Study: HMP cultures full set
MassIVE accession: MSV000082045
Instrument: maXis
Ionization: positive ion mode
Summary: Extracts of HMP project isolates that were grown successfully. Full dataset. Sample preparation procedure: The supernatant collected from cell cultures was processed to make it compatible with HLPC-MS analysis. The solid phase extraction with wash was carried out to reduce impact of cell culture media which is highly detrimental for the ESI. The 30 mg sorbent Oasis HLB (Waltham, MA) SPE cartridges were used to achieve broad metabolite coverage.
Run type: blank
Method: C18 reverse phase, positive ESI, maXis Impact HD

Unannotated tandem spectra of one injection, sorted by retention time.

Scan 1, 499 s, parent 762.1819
762.174, 26
713.106, 23
579.104, 28
563.075, 22
505.088, 26
491.048, 23
490.057, 32
489.057, 100
419.995, 24
418.994, 25
416.039, 21
402.961, 21
400.985, 60
371.102, 46
359.029, 30
355.070, 37
344.976, 32
299.060, 59
285.006, 25
281.048, 31
266.999, 24
239.090, 26
226.043, 30
225.042, 62
223.064, 50
167.052, 35
149.041, 22
147.067, 25

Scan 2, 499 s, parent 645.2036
645.210, 100
643.215, 5
505.114, 7
433.072, 6
429.088, 5
417.038, 4
385.973, 4
371.101, 13
359.031, 8
357.060, 10
356.075, 4
355.070, 13
313.115, 4
311.095, 6
301.051, 8
299.059, 8
282.053, 7
273.917, 5
267.011, 5
239.104, 4
237.084, 5
226.049, 4
225.044, 16
223.057, 7
207.035, 5
184.887, 4
168.039, 5
149.043, 8

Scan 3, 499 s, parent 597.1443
597.144, 100
595.237, 21
431.085, 12
430.088, 9
429.087, 23
419.004, 8
415.038, 7
373.058, 8
359.027, 8
357.062, 8
356.070, 20
355.066, 20
344.970, 7
300.063, 10
299.060, 41
286.025, 9
285.012, 29
283.052, 9
283.022, 8
282.052, 7
281.048, 10
227.028, 7
225.096, 7
225.042, 15
223.062, 8
209.013, 8
149.046, 7
91.058, 9

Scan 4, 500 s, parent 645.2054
645.204, 100
643.590, 4
643.227, 4
643.166, 5
506.120, 5
505.101, 5
433.068, 5
431.045, 3
417.038, 4
416.043, 3
415.040, 3
385.049, 3
373.098, 4
371.099, 6
360.039, 3
357.070, 4
356.076, 4
345.984, 2
315.163, 2
310.135, 2
301.061, 7
300.066, 3
284.811, 4
281.045, 3
225.045, 2
221.085, 4
149.044, 6
147.066, 4

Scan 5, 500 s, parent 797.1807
797.178, 100
795.244, 10
795.207, 12
794.288, 4
794.195, 5
793.238, 4
791.041, 3
753.012, 3
505.672, 3
489.061, 4
431.043, 3
430.088, 3
402.987, 3
390.756, 3
373.098, 5
372.101, 4
371.097, 5
359.028, 3
356.063, 3
355.073, 4
326.966, 4
306.135, 3
299.059, 4
285.019, 4
242.059, 3
238.085, 8
237.082, 9
223.062, 5

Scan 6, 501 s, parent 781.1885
781.188, 100
779.208, 2
778.210, 2
777.215, 1
447.122, 1
446.120, 2
445.126, 1
431.095, 1
430.089, 1
429.087, 2
373.101, 4
372.106, 4
371.100, 5
357.066, 3
356.069, 3
355.071, 3
301.059, 1
300.060, 2
299.060, 2
298.090, 1
297.084, 1
285.015, 2
283.045, 1
281.053, 1
225.044, 3
224.066, 1
223.064, 3
149.045, 1

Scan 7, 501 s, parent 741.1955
504.110, 10
503.108, 28
430.091, 10
429.089, 24
415.036, 22
360.031, 9
359.029, 34
356.074, 7
355.071, 25
344.976, 12
341.019, 6
326.965, 6
301.060, 14
300.062, 24
299.062, 100
285.010, 9
283.031, 8
282.050, 7
281.051, 25
266.999, 11
240.096, 7
239.095, 25
225.042, 27
221.084, 11
207.033, 8
167.056, 25
149.045, 30
147.065, 11

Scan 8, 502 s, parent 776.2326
503.106, 14
446.121, 15
445.120, 37
430.090, 13
429.088, 26
373.098, 19
372.102, 34
371.101, 100
359.028, 30
357.069, 12
356.069, 19
355.070, 61
341.018, 12
300.062, 25
299.061, 87
297.082, 23
285.009, 59
283.030, 16
281.051, 30
268.980, 14
266.999, 35
265.020, 11
226.043, 15
225.043, 74
223.063, 49
207.032, 22
167.055, 13
149.044, 18

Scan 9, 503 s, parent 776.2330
503.107, 11
446.121, 15
445.120, 37
430.090, 12
429.089, 25
373.098, 15
372.103, 32
371.101, 100
359.028, 30
357.068, 11
356.071, 21
355.071, 64
341.018, 10
301.061, 10
300.063, 22
299.063, 88
297.083, 23
286.009, 14
285.010, 52
283.030, 12
281.051, 30
266.999, 29
226.044, 13
225.043, 66
223.063, 47
207.032, 24
167.055, 13
149.045, 17

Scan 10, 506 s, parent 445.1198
431.081, 5
430.085, 5
429.090, 15
361.023, 12
360.028, 26
359.028, 100
355.072, 12
343.019, 6
342.019, 6
341.014, 12
299.065, 7
285.009, 4
283.033, 6
268.981, 7
266.996, 6
227.022, 6
226.047, 7
225.044, 31
224.065, 8
223.062, 6
207.030, 6
167.055, 17
150.049, 5
149.046, 26
91.057, 12

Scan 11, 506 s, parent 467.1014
467.102, 100
464.397, 1
432.060, 1
403.233, 1
373.096, 1
361.037, 1
359.024, 1
357.071, 1
342.994, 1
302.818, 1
301.053, 1
300.063, 2
299.071, 1
297.099, 1
281.064, 2
277.756, 1
266.996, 1
225.064, 2
224.054, 1
223.106, 1
223.062, 1
212.971, 1
209.030, 1
207.031, 1
197.973, 1
171.092, 1
149.054, 2
138.905, 1

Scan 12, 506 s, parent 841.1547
841.158, 100
839.233, 27
838.268, 10
837.275, 8
785.180, 8
783.189, 20
782.216, 16
781.191, 23
780.229, 5
583.090, 6
579.109, 6
564.067, 9
505.105, 10
420.981, 8
400.984, 7
356.068, 7
345.983, 6
344.967, 7
342.018, 6
327.970, 10
301.055, 7
300.066, 10
224.093, 7
223.064, 11
177.163, 5
107.968, 5
87.058, 7
83.059, 5

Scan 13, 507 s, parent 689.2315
689.229, 100
687.250, 12
687.182, 8
626.228, 5
520.104, 7
507.085, 7
491.059, 17
490.049, 7
431.087, 9
420.995, 9
418.046, 5
417.030, 14
404.056, 5
371.106, 8
359.025, 11
355.068, 7
301.067, 6
300.067, 17
285.011, 10
283.040, 5
224.074, 6
223.063, 9
209.010, 5
206.097, 6
205.078, 5
162.058, 5
149.044, 6
122.987, 5

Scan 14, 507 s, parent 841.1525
841.157, 100
839.366, 4
839.259, 26
838.279, 5
837.251, 4
812.610, 4
785.205, 4
784.182, 4
783.179, 7
782.191, 13
781.181, 11
779.836, 4
489.083, 5
419.991, 6
373.102, 5
372.100, 5
371.107, 7
346.972, 5
328.960, 3
301.065, 3
300.060, 5
281.051, 4
225.043, 5
167.041, 4
149.047, 5
122.095, 4
97.064, 4
87.040, 5

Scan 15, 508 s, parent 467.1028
467.101, 100
451.000, 4
430.102, 5
420.987, 4
402.992, 3
373.114, 4
373.076, 3
365.918, 3
360.072, 4
346.964, 3
334.283, 3
329.179, 3
299.070, 5
281.051, 3
225.025, 3
224.060, 4
223.069, 12
211.061, 4
185.913, 4
162.907, 6
153.055, 3
150.104, 5
149.044, 4
135.085, 4
130.068, 3
107.966, 3
93.053, 4
92.059, 5

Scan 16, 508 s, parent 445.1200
429.084, 14
415.048, 10
361.025, 31
360.033, 19
359.031, 100
355.065, 7
345.001, 8
341.014, 12
332.014, 10
315.140, 8
300.059, 8
299.059, 8
270.908, 12
248.957, 10
225.040, 33
223.073, 14
222.939, 11
207.033, 21
192.998, 9
190.995, 7
168.062, 7
168.037, 7
167.054, 21
161.020, 7
157.096, 9
147.063, 10
89.983, 11
82.946, 7

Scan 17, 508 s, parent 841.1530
841.156, 100
839.325, 3
839.240, 9
839.172, 5
838.210, 3
785.180, 3
784.175, 4
783.204, 4
782.184, 5
781.189, 4
566.079, 3
565.076, 4
561.539, 3
534.984, 3
491.064, 6
431.071, 3
419.996, 5
418.991, 5
402.991, 4
373.097, 7
357.083, 3
300.067, 3
225.049, 8
190.997, 3
168.057, 4
167.050, 3
149.043, 7
87.053, 3

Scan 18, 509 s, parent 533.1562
429.093, 7
415.035, 8
360.029, 6
359.031, 10
355.069, 8
313.097, 7
312.099, 11
311.096, 47
299.063, 12
285.009, 6
281.047, 5
239.089, 15
238.080, 35
237.079, 100
226.047, 6
225.042, 23
223.059, 6
211.029, 4
209.010, 4
207.067, 11
207.029, 5
191.000, 5
181.071, 18
167.053, 7
163.062, 8
149.045, 10
147.066, 7
91.058, 6

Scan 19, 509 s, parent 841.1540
841.156, 100
839.250, 6
826.444, 2
783.170, 2
582.088, 2
581.131, 4
581.100, 3
565.080, 5
539.536, 2
417.033, 3
404.972, 2
373.202, 2
371.108, 3
356.067, 4
355.066, 3
346.975, 3
337.176, 3
326.961, 4
301.074, 2
299.064, 2
295.895, 2
285.008, 4
268.954, 2
240.098, 3
239.097, 2
226.045, 4
100.111, 2
91.057, 2

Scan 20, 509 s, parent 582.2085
582.206, 7
311.098, 4
239.075, 8
238.079, 18
237.078, 100
223.064, 8

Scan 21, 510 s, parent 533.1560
431.083, 7
416.045, 8
415.035, 22
345.970, 6
344.975, 11
313.100, 8
313.083, 7
312.099, 11
311.097, 59
299.066, 16
285.000, 5
283.034, 6
281.051, 6
241.035, 11
239.095, 11
238.081, 18
237.079, 100
227.022, 9
226.043, 8
225.043, 31
223.066, 7
211.024, 7
209.005, 6
191.000, 7
181.072, 13
167.056, 11
163.058, 7
149.043, 20

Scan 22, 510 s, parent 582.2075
582.208, 5
579.247, 5
239.077, 5
238.082, 42
237.079, 100
223.063, 13
167.055, 4
149.043, 4

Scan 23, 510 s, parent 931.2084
931.203, 100
445.118, 3
431.086, 2
430.091, 4
429.092, 2
373.100, 4
372.105, 3
371.097, 3
360.027, 2
359.021, 4
357.069, 3
356.073, 7
355.071, 8
301.053, 3
300.064, 7
299.061, 6
297.087, 4
285.007, 5
283.024, 3
282.055, 3
267.993, 3
266.996, 3
227.033, 2
226.046, 4
225.044, 6
224.062, 3
223.063, 9
208.033, 2

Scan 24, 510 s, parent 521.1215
418.030, 4
415.037, 11
359.025, 6
345.976, 7
344.978, 14
301.059, 11
300.063, 28
299.062, 86
297.083, 6
284.029, 5
283.031, 12
282.048, 6
281.052, 25
266.999, 10
265.021, 7
248.989, 5
237.079, 13
227.040, 19
226.043, 23
225.043, 100
224.061, 11
223.064, 66
210.008, 5
209.010, 21
207.033, 21
191.000, 9
167.055, 14
149.045, 10

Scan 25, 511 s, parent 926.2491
924.015, 5
923.015, 36
922.011, 100
789.987, 15
677.979, 14
445.124, 11
429.088, 11
371.102, 24
359.029, 7
357.069, 6
356.072, 6
355.069, 24
321.928, 5
319.935, 6
300.063, 7
299.062, 26
297.081, 5
285.009, 13
281.052, 8
267.001, 9
250.912, 6
247.934, 8
245.936, 6
229.922, 10
225.044, 14
224.063, 7
223.065, 18
207.031, 6

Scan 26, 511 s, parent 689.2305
689.232, 100
687.287, 7
549.492, 5
509.106, 4
492.053, 9
491.053, 7
490.040, 4
489.052, 6
433.856, 4
422.016, 6
419.994, 4
417.035, 8
415.031, 5
404.957, 5
402.970, 4
400.988, 7
391.222, 4
371.100, 6
346.958, 4
344.976, 13
327.978, 5
317.156, 5
311.094, 11
285.009, 5
266.989, 4
167.061, 5
150.052, 9
149.044, 9

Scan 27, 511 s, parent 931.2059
931.205, 100
447.115, 2
446.121, 2
445.121, 3
431.086, 1
430.088, 1
429.085, 2
374.092, 1
373.095, 3
372.104, 3
371.100, 7
357.067, 2
356.073, 4
355.069, 6
301.057, 1
300.061, 2
299.063, 4
298.088, 1
297.081, 2
285.012, 2
281.051, 1
267.004, 1
227.040, 1
225.043, 5
224.064, 3
223.063, 6
207.034, 1
167.055, 1

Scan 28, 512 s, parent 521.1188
503.108, 6
416.036, 4
415.035, 9
359.034, 6
344.977, 7
301.059, 11
300.062, 19
299.061, 97
297.082, 8
283.031, 7
282.052, 5
281.051, 20
266.997, 9
265.020, 4
227.038, 16
226.045, 18
225.043, 97
224.063, 12
223.064, 100
209.012, 16
207.031, 28
191.001, 8
167.055, 15
149.044, 7
147.064, 6

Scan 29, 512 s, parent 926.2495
924.019, 7
923.013, 34
922.013, 100
789.996, 14
677.977, 8
445.120, 8
429.089, 6
372.103, 6
371.102, 18
357.070, 5
356.072, 6
355.070, 23
321.929, 5
300.063, 5
299.060, 14
297.083, 8
285.010, 8
281.051, 5
247.933, 8
245.934, 4
225.044, 13
223.063, 13

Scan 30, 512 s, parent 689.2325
689.231, 100
687.211, 15
686.263, 9
677.279, 5
507.087, 6
491.048, 10
490.056, 5
430.101, 5
419.999, 6
417.044, 6
416.033, 6
403.984, 5
359.059, 5
359.031, 5
348.990, 5
345.977, 10
345.037, 5
344.979, 13
305.252, 5
300.063, 6
299.065, 6
297.096, 7
285.001, 5
284.034, 5
225.039, 5
190.895, 6
167.056, 6
149.046, 6

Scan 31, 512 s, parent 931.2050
931.204, 100
929.259, 2
601.492, 2
447.106, 2
446.132, 3
445.118, 2
430.087, 2
429.074, 2
373.110, 3
373.083, 2
372.103, 2
371.100, 4
360.027, 2
359.029, 2
357.069, 6
356.068, 4
355.068, 7
299.063, 2
297.079, 3
285.006, 3
283.048, 2
281.052, 2
267.008, 2
226.043, 2
225.043, 6
224.063, 2
223.061, 4
207.032, 3

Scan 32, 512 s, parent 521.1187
415.043, 18
402.962, 6
384.956, 6
359.027, 8
355.084, 15
301.061, 9
300.063, 31
299.061, 92
285.026, 10
284.024, 7
283.032, 11
282.069, 6
282.047, 12
281.051, 13
267.000, 11
265.021, 13
227.035, 9
226.044, 22
225.044, 100
224.070, 13
223.061, 72
209.010, 17
207.038, 8
195.005, 5
191.002, 9
168.054, 7
167.056, 17
149.044, 22

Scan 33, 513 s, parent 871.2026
871.199, 100
869.253, 5
868.298, 4
452.864, 3
430.086, 5
429.090, 4
373.106, 7
372.105, 7
360.028, 10
357.077, 9
355.072, 15
344.993, 3
341.018, 3
324.983, 4
301.060, 6
300.062, 6
299.055, 5
287.002, 4
285.004, 3
283.025, 4
267.996, 4
267.011, 3
238.080, 3
237.079, 5
226.047, 4
225.044, 6
200.117, 3
149.044, 6

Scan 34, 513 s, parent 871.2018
871.205, 100
869.241, 10
867.283, 3
448.113, 2
445.118, 3
431.092, 5
430.094, 2
429.088, 4
375.087, 3
373.093, 4
372.102, 8
371.090, 2
359.085, 3
357.074, 3
356.069, 7
355.072, 11
301.055, 2
300.064, 4
299.065, 6
297.085, 3
282.052, 4
281.048, 3
239.067, 3
237.082, 6
237.060, 3
226.041, 2
223.061, 5
101.070, 4

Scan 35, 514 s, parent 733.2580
733.259, 100
731.236, 7
731.185, 3
730.271, 3
619.162, 3
595.126, 3
508.069, 3
493.064, 4
492.049, 3
491.056, 19
490.069, 5
489.057, 6
422.001, 5
419.996, 6
419.014, 10
418.982, 6
404.965, 4
403.982, 4
402.986, 7
401.993, 3
400.981, 5
330.980, 3
311.099, 4
267.097, 3
225.029, 4
199.204, 3
195.148, 3
149.043, 4

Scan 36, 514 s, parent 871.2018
871.204, 100
869.272, 5
868.228, 6
867.247, 3
448.103, 3
447.103, 3
446.123, 6
430.089, 4
373.099, 5
372.098, 10
371.098, 5
357.064, 5
356.068, 2
355.068, 6
342.015, 4
301.059, 3
300.060, 9
299.061, 4
285.009, 4
239.083, 4
238.080, 4
237.078, 4
227.042, 2
225.044, 5
223.072, 2
184.973, 2
181.068, 2
147.065, 4

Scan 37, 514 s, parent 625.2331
625.234, 100
623.277, 3
623.033, 2
622.032, 7
568.297, 2
564.058, 3
505.057, 3
490.054, 2
457.974, 2
433.077, 2
418.987, 3
402.989, 2
401.986, 5
373.084, 3
351.961, 2
351.901, 2
346.969, 2
331.958, 4
299.061, 2
285.259, 3
256.166, 3
249.145, 2
233.129, 2
223.061, 2
183.208, 2
171.115, 2
95.083, 2
80.941, 2

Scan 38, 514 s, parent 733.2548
733.247, 100
731.308, 6
731.240, 27
730.372, 7
730.262, 11
721.558, 7
675.178, 6
506.694, 7
492.050, 18
491.051, 16
490.056, 7
478.980, 7
432.341, 7
432.080, 6
429.364, 7
420.985, 18
419.989, 13
419.001, 26
415.029, 7
404.972, 7
386.919, 8
339.041, 6
311.093, 6
285.013, 6
251.979, 7
239.098, 8
215.997, 7
140.070, 6

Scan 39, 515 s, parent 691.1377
691.139, 100
689.232, 10
688.253, 1
431.092, 2
430.087, 1
374.101, 1
373.101, 4
372.098, 1
371.105, 2
358.068, 1
357.072, 3
356.070, 2
355.072, 2
301.058, 3
300.061, 1
299.061, 4
298.080, 2
297.084, 2
281.054, 1
266.995, 1
227.046, 2
226.044, 2
225.047, 5
224.061, 3
223.065, 5
210.015, 1
209.027, 1
207.033, 2

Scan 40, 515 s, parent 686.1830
429.088, 27
418.993, 11
372.099, 18
371.100, 55
359.027, 12
357.067, 13
356.072, 30
355.069, 57
326.961, 9
301.057, 12
300.060, 24
299.062, 100
298.084, 13
297.084, 47
286.010, 10
285.009, 22
283.030, 13
281.050, 24
266.997, 22
265.018, 15
227.043, 11
226.044, 19
225.043, 100
224.061, 11
223.063, 69
209.013, 12
207.033, 39
191.002, 10

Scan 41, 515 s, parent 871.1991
871.206, 100
869.245, 19
848.917, 4
606.616, 4
448.109, 5
446.118, 4
445.127, 4
372.097, 6
371.097, 5
361.028, 5
360.029, 6
357.068, 5
356.068, 11
355.069, 11
344.980, 4
340.793, 4
301.060, 9
299.067, 4
286.003, 5
265.015, 4
247.011, 4
239.077, 5
237.078, 4
225.053, 5
223.085, 6
208.063, 5
101.071, 4
80.949, 4

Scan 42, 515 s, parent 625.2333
625.234, 100
622.369, 4
622.255, 6
622.036, 23
557.997, 4
520.988, 4
489.066, 4
475.012, 4
449.970, 4
446.069, 5
418.988, 7
401.974, 4
393.961, 4
341.004, 4
311.111, 4
288.926, 6
285.943, 4
284.811, 6
268.986, 6
247.876, 4
237.088, 4
225.045, 6
223.059, 10
219.027, 4
207.031, 4
186.961, 6
164.958, 4
159.080, 4

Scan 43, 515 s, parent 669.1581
430.090, 9
429.092, 15
372.100, 13
371.100, 38
359.026, 11
357.064, 15
356.071, 38
355.071, 100
301.061, 11
300.059, 21
299.061, 71
298.084, 10
297.082, 32
286.014, 8
285.009, 30
283.030, 13
282.049, 8
281.049, 26
268.974, 7
266.998, 24
226.041, 8
225.044, 53
224.064, 9
223.062, 36
209.012, 7
207.030, 21
191.001, 9
149.044, 9

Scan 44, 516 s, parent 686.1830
430.088, 7
429.088, 23
373.096, 9
372.104, 19
371.101, 50
359.027, 10
357.066, 12
356.071, 20
355.070, 57
301.062, 13
300.062, 18
299.062, 78
298.085, 7
297.084, 37
285.010, 33
283.032, 12
282.052, 8
281.050, 23
266.998, 23
265.020, 10
227.024, 9
226.043, 15
225.043, 100
224.064, 11
223.064, 58
209.012, 13
207.033, 30
191.000, 11

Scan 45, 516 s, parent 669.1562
430.085, 7
429.090, 20
372.101, 13
371.102, 38
359.029, 11
357.068, 24
356.069, 33
355.070, 100
301.061, 12
300.063, 19
299.061, 88
297.082, 28
286.011, 12
285.011, 40
283.030, 17
281.053, 21
267.997, 7
267.000, 26
265.019, 8
227.042, 8
226.043, 11
225.043, 76
224.064, 9
223.064, 43
209.012, 13
207.031, 24
191.002, 9
149.046, 7

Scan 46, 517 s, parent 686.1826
430.091, 11
429.088, 25
373.094, 12
372.102, 20
371.101, 60
359.027, 11
357.069, 10
356.071, 21
355.070, 67
301.060, 10
300.062, 25
299.063, 83
298.083, 10
297.082, 35
286.012, 8
285.008, 29
283.032, 15
281.051, 25
266.998, 21
265.021, 10
227.037, 10
226.044, 18
225.044, 100
224.064, 13
223.064, 71
209.012, 11
207.032, 25
191.001, 9

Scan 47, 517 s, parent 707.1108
707.109, 100
705.203, 28
704.197, 7
703.240, 3
652.146, 3
550.493, 3
490.059, 4
483.776, 3
431.083, 4
430.064, 4
429.088, 6
360.039, 5
359.025, 7
355.073, 8
332.352, 3
309.141, 3
300.059, 5
299.058, 6
295.897, 3
287.005, 3
285.020, 7
282.056, 4
239.096, 8
225.045, 13
149.049, 9
99.080, 4
92.062, 3
91.058, 4

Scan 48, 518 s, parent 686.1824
686.179, 12
430.089, 10
429.088, 28
373.094, 13
372.101, 23
371.100, 62
359.031, 12
357.066, 11
356.071, 25
355.071, 77
301.060, 11
300.062, 22
299.062, 88
298.083, 11
297.083, 39
285.010, 34
283.031, 12
281.052, 31
266.999, 22
265.019, 8
227.038, 12
226.044, 21
225.043, 100
224.064, 11
223.063, 78
209.012, 10
207.032, 28
191.000, 12

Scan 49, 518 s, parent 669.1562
430.087, 9
429.090, 14
373.090, 9
372.101, 12
371.100, 55
359.027, 8
357.069, 19
356.071, 30
355.070, 100
301.059, 8
300.064, 12
299.061, 51
298.080, 5
297.082, 18
286.010, 7
285.009, 34
283.032, 9
281.050, 17
268.978, 9
268.001, 5
266.999, 22
226.043, 9
225.042, 40
224.064, 6
223.064, 27
209.012, 8
207.032, 12
191.002, 5

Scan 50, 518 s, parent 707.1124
707.117, 100
705.210, 52
705.082, 8
704.229, 20
703.234, 16
503.045, 6
489.057, 8
447.109, 9
429.089, 37
429.050, 8
401.005, 6
393.221, 6
381.119, 8
358.075, 9
356.075, 11
349.794, 7
341.019, 9
340.296, 7
299.064, 15
285.001, 7
240.095, 6
239.095, 8
229.029, 6
227.041, 7
225.050, 8
197.941, 7
167.048, 16
149.041, 7

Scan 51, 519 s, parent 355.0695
355.070, 100
347.042, 4
346.036, 5
305.954, 4
303.025, 8
287.006, 22
286.003, 13
285.010, 97
278.974, 8
270.973, 6
269.967, 4
268.981, 25
268.035, 4
267.992, 5
266.999, 26
250.974, 6
226.954, 4
222.937, 4
207.033, 7
192.986, 4
178.963, 5
173.999, 5
91.057, 43
